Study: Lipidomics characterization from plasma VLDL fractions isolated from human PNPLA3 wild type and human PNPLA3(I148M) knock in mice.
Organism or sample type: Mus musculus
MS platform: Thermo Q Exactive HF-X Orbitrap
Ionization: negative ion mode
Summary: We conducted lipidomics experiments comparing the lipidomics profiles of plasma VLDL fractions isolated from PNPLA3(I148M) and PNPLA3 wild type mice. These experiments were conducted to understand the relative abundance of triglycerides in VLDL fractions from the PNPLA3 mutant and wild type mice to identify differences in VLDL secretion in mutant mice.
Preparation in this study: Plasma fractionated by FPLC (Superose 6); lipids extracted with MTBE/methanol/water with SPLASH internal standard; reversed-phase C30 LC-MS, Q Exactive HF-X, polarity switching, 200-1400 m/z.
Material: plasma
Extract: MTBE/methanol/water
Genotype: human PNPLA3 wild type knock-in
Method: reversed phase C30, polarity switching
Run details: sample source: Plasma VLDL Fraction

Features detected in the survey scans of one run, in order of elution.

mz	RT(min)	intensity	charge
300.1316	22.82	8.5e4	-
489.9303	22.83	2.3e5	-
357.1531	22.83	2.3e5	-
402.9853	22.83	2.2e5	-
397.3690	22.83	2.1e5	-
535.9356	22.83	2.0e5	-
265.9508	22.83	2.0e5	-
663.6671	22.83	1.8e5	1
483.4428	22.83	1.8e5	-
727.6005	22.83	1.7e5	-
511.4739	22.83	1.7e5	-
446.9062	22.83	1.7e5	-
279.0098	22.83	1.7e5	-
314.1088	22.83	1.5e5	-
273.1205	22.83	1.4e5	-
364.8782	22.83	1.4e5	-
691.6980	22.83	1.4e5	-
1011.8733	22.83	1.3e5	-
357.2256	22.83	1.2e5	-
212.9106	22.83	1.2e5	-
304.1265	22.83	1.2e5	-
414.9853	22.83	1.1e5	-
536.8852	22.83	1.1e5	-
679.6620	22.83	1.1e5	-
650.6544	22.83	9.7e4	-
719.7297	22.83	9.5e4	-
588.8351	22.83	8.4e4	-
290.1110	22.83	8.2e4	-
469.4268	22.83	8.1e4	-
227.1151	22.83	7.3e4	-
425.4005	22.85	2.4e5	-
218.0780	22.85	2.1e5	-
411.3850	22.85	1.9e5	-
402.8851	22.85	1.9e5	-
578.8695	22.85	1.8e5	-
677.6826	22.85	1.8e5	-
428.1015	22.85	1.7e5	-
551.5420	22.85	1.7e5	-
329.1584	22.85	1.6e5	-
313.0465	22.85	1.6e5	-
455.4112	22.85	1.4e5	-
383.3535	22.85	1.3e5	-
744.5979	22.85	1.3e5	-
294.0977	22.85	1.3e5	-
514.4544	22.85	1.2e5	-
375.1641	22.85	1.2e5	-
538.5289	22.85	1.1e5	-
566.5604	22.85	1.0e5	-
393.1303	22.85	9.9e4	-
385.9392	22.86	2.4e5	-
266.0750	22.86	1.3e5	-
514.9214	22.86	1.3e5	-
733.7459	22.86	1.1e5	-
719.5864	22.86	1.0e5	-
262.1237	22.86	1.0e5	-
372.1265	22.86	9.0e4	-
472.9124	22.86	7.8e4	-
278.1109	22.88	1.7e5	-
510.4975	22.88	1.6e5	-
852.9647	22.88	1.4e5	-
303.1315	22.88	1.3e5	-
486.4233	22.88	1.1e5	-
342.0536	22.88	9.0e4	-
513.4516	22.89	2.4e5	-
541.4831	22.89	2.4e5	-
224.8206	22.89	1.8e5	-
668.6273	22.89	1.5e5	-
352.8541	22.89	9.0e4	-
494.8530	22.89	7.2e4	-
258.1215	22.90	8.4e4	-
394.9763	22.90	6.2e4	-
492.8563	22.92	1.1e5	-
250.1589	22.93	1.4e5	-
236.1055	22.93	1.2e5	-
255.1098	22.93	8.8e4	-
724.6902	22.95	7.6e4	-
362.8759	22.96	1.1e5	-
317.9657	22.98	1.1e5	-
793.6303	22.98	8.4e4	-
248.7296	23.01	1.0e5	-
525.4714	23.01	9.4e4	-
239.1292	23.02	8.1e4	-
752.7217	23.02	7.6e4	-
430.9737	23.02	6.9e4	-
428.9639	23.04	2.5e5	-
243.1028	23.04	1.1e5	-
358.0862	23.04	1.1e5	-
625.5769	23.04	1.0e5	-
247.0940	23.04	1.0e5	-
221.1543	23.04	1.0e5	-
695.6555	23.05	2.4e5	-
276.1036	23.05	1.6e5	-
514.4546	23.05	1.0e5	-
579.5731	23.05	7.0e4	-
378.9186	23.06	9.5e4	-
677.6818	23.06	9.5e4	-
300.1317	23.06	8.3e4	-
348.8699	23.06	7.4e4	-
427.1562	23.06	7.3e4	-
248.8299	23.08	1.4e5	-
466.9451	23.08	1.3e5	-
713.6205	23.08	7.6e4	-
570.5167	23.08	7.1e4	-
264.9344	23.09	1.1e5	-
458.8948	23.09	9.8e4	-
249.1152	23.09	8.6e4	-
212.9876	23.09	7.4e4	-
383.3535	23.11	1.0e5	-
219.0983	23.11	9.0e4	-
578.8690	23.11	7.8e4	-
606.8492	23.11	7.8e4	-
212.9108	23.11	6.7e4	-
807.7817	23.12	8.0e4	-
507.8760	23.14	7.1e4	-
202.9178	23.17	9.2e4	-
403.0931	23.18	2.4e5	-
838.9480	23.20	1.3e5	-
255.1098	23.20	1.1e5	-
375.1642	23.20	9.4e4	-
300.9765	23.20	9.1e4	-
286.1161	23.20	8.9e4	-
230.0412	23.20	8.7e4	-
798.6078	23.21	1.1e5	-
468.4512	23.21	1.1e5	-
486.9517	23.23	8.1e4	-
243.0604	23.24	9.9e4	-
492.8562	23.24	9.8e4	-
514.9216	23.25	1.0e5	-
247.7960	23.25	9.3e4	-
399.9600	23.25	9.2e4	-
249.0231	23.25	8.9e4	-
606.8489	23.25	7.9e4	-
1029.8731	23.25	6.4e4	-
224.8249	23.27	1.6e5	-
511.4737	23.27	1.0e5	-
522.9115	23.27	9.0e4	-
756.9451	23.27	7.4e4	-
325.1845	23.28	1.8e5	-
544.9671	23.28	9.9e4	-
208.0494	23.28	7.5e4	-
371.1687	23.30	9.4e4	-
249.2140	23.30	9.1e4	-
514.4548	23.30	8.8e4	-
542.4865	23.30	7.4e4	-
724.6894	23.31	1.0e5	-
588.8357	23.31	8.3e4	-
840.9459	23.33	1.2e5	-
625.5773	23.33	9.1e4	-
724.8732	23.33	7.8e4	-
485.1621	23.34	7.0e4	-
362.8760	23.34	6.9e4	-
620.8644	23.36	1.1e5	-
361.1483	23.36	8.5e4	-
719.5866	23.36	8.4e4	-
421.9422	23.36	7.7e4	-
498.7847	23.37	2.1e5	-
348.8698	23.37	1.9e5	-
224.8239	23.37	1.6e5	-
557.8341	23.37	1.3e5	-
466.9446	23.37	7.8e4	-
239.1293	23.37	5.6e4	-
248.9375	23.39	1.8e5	-
793.6304	23.39	1.1e5	-
572.8875	23.39	9.6e4	-
250.9643	23.39	9.6e4	-
204.9699	23.39	5.8e4	-
249.0230	23.40	1.3e5	-
367.9071	23.40	1.2e5	-
258.9164	23.40	9.5e4	-
269.1400	23.40	8.7e4	-
231.0485	23.40	7.3e4	-
402.9850	23.40	5.9e4	-
313.0465	23.42	1.3e5	-
200.9190	23.42	1.1e5	-
248.8275	23.42	1.0e5	-
467.9477	23.43	1.3e5	-
578.8695	23.43	9.0e4	-
294.9530	23.43	8.3e4	-
542.8550	23.43	8.1e4	-
752.7203	23.43	7.4e4	-
329.1585	23.45	1.1e5	-
378.9189	23.45	1.0e5	-
702.5880	23.45	9.8e4	-
514.9220	23.46	7.4e4	-
229.9374	23.46	7.0e4	-
798.6068	23.48	1.4e5	-
586.8381	23.48	9.4e4	-
486.4236	23.48	8.8e4	-
249.1497	23.48	8.0e4	-
724.8742	23.48	6.8e4	-
264.9343	23.49	9.7e4	-
258.1214	23.49	8.4e4	-
572.8874	23.49	7.6e4	-
570.5164	23.49	7.4e4	-
482.4668	23.49	7.1e4	-
807.7797	23.49	7.0e4	-
607.6041	23.49	6.4e4	-
243.0604	23.51	1.3e5	-
248.7300	23.52	1.2e5	-
399.9600	23.52	1.0e5	-
